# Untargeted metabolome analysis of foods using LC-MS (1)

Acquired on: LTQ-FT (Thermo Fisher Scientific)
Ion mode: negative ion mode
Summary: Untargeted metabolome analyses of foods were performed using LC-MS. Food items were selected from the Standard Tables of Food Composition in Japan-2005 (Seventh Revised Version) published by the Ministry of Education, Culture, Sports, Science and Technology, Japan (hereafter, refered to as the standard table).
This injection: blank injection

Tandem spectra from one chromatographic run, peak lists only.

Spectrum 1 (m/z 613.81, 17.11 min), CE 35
LESS ABUNDANT (8-33%):
595.99 589.97 567.77 573.95
ABUNDANT (>33%):
590.75 605.04

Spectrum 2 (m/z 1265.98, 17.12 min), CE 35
ABUNDANT (>33%):
1106.09

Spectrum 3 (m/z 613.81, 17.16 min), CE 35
LESS ABUNDANT (8-33%):
562.32 578.25 523.87 590.29
ABUNDANT (>33%):
595.92 563.36 567.97

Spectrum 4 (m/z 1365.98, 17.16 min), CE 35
ABUNDANT (>33%):
1347.29

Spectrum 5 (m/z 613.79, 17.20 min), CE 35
LESS ABUNDANT (8-33%):
500.91 523.63 605.36 567.94 525.58
ABUNDANT (>33%):
596.06 599.65 594.73 590.18 563.57 534.96 613.91

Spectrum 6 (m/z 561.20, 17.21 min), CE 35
LESS ABUNDANT (8-33%):
529.49 486.89 535.71 503.85 538.50 409.03 185.00 516.02 543.47
ABUNDANT (>33%):
539.83 477.05 542.77 469.31 514.66 492.74 421.90 551.86

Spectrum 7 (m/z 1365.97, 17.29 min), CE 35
ABUNDANT (>33%):
1205.80

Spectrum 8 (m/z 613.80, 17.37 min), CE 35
LESS ABUNDANT (8-33%):
568.56 545.82 551.78 567.80 565.93 556.79
ABUNDANT (>33%):
585.83 595.97 567.10 536.40 552.64 523.71 581.40

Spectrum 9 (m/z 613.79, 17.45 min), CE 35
LESS ABUNDANT (8-33%):
560.65 590.46 577.12 605.08 613.69 262.99 481.91 412.37
ABUNDANT (>33%):
595.85 591.33 567.67 604.22 467.86

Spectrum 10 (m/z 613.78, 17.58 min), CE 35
LOW ABUNDANCE (<8%):
592.47 522.60 577.26 567.95
LESS ABUNDANT (8-33%):
551.73 595.64 578.39 538.20 519.69 570.70 467.88 596.90 477.21 571.79
ABUNDANT (>33%):
590.55

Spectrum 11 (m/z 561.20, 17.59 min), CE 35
LOW ABUNDANCE (<8%):
465.23 543.00 506.14
LESS ABUNDANT (8-33%):
445.77 277.25 551.79 468.98 486.96 527.06 518.04 515.95 533.90 538.36
ABUNDANT (>33%):
514.88 543.68 492.75

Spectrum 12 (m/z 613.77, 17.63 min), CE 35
LESS ABUNDANT (8-33%):
591.18 567.81 583.80 557.49 577.81
ABUNDANT (>33%):
581.88 569.26 595.67 571.34 466.92 503.06 588.67 584.43 586.27

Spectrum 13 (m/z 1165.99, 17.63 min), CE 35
LOW ABUNDANCE (<8%):
724.26
LESS ABUNDANT (8-33%):
906.06
ABUNDANT (>33%):
1005.99

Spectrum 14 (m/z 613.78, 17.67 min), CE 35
LOW ABUNDANCE (<8%):
584.41 594.39 496.72
LESS ABUNDANT (8-33%):
586.75 607.73 569.93 613.55 524.11
ABUNDANT (>33%):
604.54 567.88 595.76 581.90 590.98

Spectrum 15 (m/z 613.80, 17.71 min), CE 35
LOW ABUNDANCE (<8%):
578.03
LESS ABUNDANT (8-33%):
595.76 495.70 571.19 598.44 454.35
ABUNDANT (>33%):
569.85 604.69 567.81 591.46

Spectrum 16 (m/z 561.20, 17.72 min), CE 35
LOW ABUNDANCE (<8%):
501.87 476.20
LESS ABUNDANT (8-33%):
506.36 513.74 482.79 500.91 473.77 543.86
ABUNDANT (>33%):
514.97 537.46 551.21 542.92 529.27

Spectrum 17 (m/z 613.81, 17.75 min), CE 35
LOW ABUNDANCE (<8%):
483.53
LESS ABUNDANT (8-33%):
590.28 595.54 597.00 545.91 605.00 601.63 592.71
ABUNDANT (>33%):
568.01

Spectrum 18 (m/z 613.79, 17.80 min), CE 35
LESS ABUNDANT (8-33%):
551.98 569.72 575.79
ABUNDANT (>33%):
595.65 567.74 605.14 582.83 523.87 581.10

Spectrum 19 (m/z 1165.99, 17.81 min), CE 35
LOW ABUNDANCE (<8%):
1166.14
LESS ABUNDANT (8-33%):
905.84
ABUNDANT (>33%):
1006.06 1157.34

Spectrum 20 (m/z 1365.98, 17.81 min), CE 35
ABUNDANT (>33%):
890.11

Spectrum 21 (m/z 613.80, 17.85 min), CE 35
LOW ABUNDANCE (<8%):
541.05
LESS ABUNDANT (8-33%):
568.99 494.86 524.98 551.88 592.59 546.06
ABUNDANT (>33%):
590.25 466.98 595.69 523.80 570.09

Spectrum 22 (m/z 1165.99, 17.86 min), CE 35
LOW ABUNDANCE (<8%):
1129.45
LESS ABUNDANT (8-33%):
905.99
ABUNDANT (>33%):
1006.15

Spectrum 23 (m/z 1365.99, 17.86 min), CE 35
ABUNDANT (>33%):
1206.22

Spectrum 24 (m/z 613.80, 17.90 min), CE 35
LESS ABUNDANT (8-33%):
481.86 595.81 605.71 420.17 586.05
ABUNDANT (>33%):
604.88 567.99 581.53 590.43 613.79 595.21

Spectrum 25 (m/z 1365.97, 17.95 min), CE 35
ABUNDANT (>33%):
890.05

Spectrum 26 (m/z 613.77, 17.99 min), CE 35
LESS ABUNDANT (8-33%):
523.75 565.05 604.30 568.75 573.36 526.02
ABUNDANT (>33%):
581.83 569.38 567.80 591.13 603.63 595.78

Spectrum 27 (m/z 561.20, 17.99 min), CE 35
LOW ABUNDANCE (<8%):
533.79
LESS ABUNDANT (8-33%):
514.65 499.82 471.25 472.74
ABUNDANT (>33%):
551.76 504.65 538.00 543.13 543.97

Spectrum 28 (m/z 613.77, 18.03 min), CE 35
LESS ABUNDANT (8-33%):
569.83 511.20 570.63 551.93 591.02
ABUNDANT (>33%):
567.78 595.41

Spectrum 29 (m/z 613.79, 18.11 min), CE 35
LESS ABUNDANT (8-33%):
590.76 272.27 523.90
ABUNDANT (>33%):
541.78 567.96 594.72

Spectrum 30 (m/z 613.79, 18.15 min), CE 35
LESS ABUNDANT (8-33%):
523.63 525.55
ABUNDANT (>33%):
594.95 590.64 567.79
